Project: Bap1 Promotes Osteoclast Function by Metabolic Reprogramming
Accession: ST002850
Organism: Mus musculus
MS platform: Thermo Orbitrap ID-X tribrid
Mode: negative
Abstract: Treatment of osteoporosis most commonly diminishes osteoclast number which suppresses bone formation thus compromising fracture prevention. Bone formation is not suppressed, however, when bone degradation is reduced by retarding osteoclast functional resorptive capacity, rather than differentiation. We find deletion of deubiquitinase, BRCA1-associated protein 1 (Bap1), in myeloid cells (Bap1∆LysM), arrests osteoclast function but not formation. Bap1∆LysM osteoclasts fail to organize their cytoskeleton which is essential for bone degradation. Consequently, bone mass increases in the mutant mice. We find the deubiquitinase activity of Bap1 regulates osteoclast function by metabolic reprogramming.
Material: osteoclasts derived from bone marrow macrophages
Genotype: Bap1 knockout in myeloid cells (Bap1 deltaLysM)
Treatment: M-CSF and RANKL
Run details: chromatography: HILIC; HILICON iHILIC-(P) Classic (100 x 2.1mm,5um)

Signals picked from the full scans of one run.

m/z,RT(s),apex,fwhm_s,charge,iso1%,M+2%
286.917,716,1.3e5,10,1,4,5
366.844,716,9.8e4,9,-,-,-
220.945,716,9.5e4,14,1,4,7
432.816,716,5.8e4,9,-,-,-
342.883,716,4.3e4,10,-,-,-
100.986,718,7.7e5,12,-,-,-
260.880,718,2.8e5,12,1,2,10
138.941,718,2.1e5,9,1,1,6
180.952,718,2.1e5,14,1,3,7
326.851,718,1.6e5,10,-,-,-
158.970,718,9.1e4,9,1,3,-
198.905,718,8.9e4,7,1,3,16
118.958,718,5.4e4,20,-,-,-
302.890,718,5.3e4,12,1,4,14
382.818,718,3.9e4,7,-,-,-
220.887,720,3.9e5,14,1,2,12
236.861,720,1.1e5,7,1,2,21
160.949,721,8.0e5,14,1,2,7
122.968,721,1.5e5,11,-,-,-
72.970,721,9.3e4,16,-,-,-
99.007,721,8.1e4,7,-,-,-
276.854,721,8.0e4,12,-,-,-
114.980,721,7.2e4,12,-,-,-
342.825,721,6.3e4,10,-,-,-
118.958,721,5.5e4,14,-,-,-
194.908,721,4.4e4,12,-,-,-
116.960,725,7.2e5,9,-,-,-
114.980,725,8.0e4,14,-,-,-
174.957,727,1.3e5,7,-,-,-
156.946,727,9.5e4,9,-,-,-
100.986,731,2.1e5,9,-,-,-
138.942,731,8.0e4,11,-,-,-
72.970,731,5.6e4,6,-,-,-
100.986,732,1.8e5,8,-,-,-
174.957,732,1.7e5,6,-,-,-
144.976,732,1.4e5,10,-,-,-
91.022,732,1.1e5,8,-,-,-
116.960,736,4.5e5,13,-,-,-
100.986,736,1.4e5,15,-,-,-
94.981,738,1.8e5,13,-,-,-
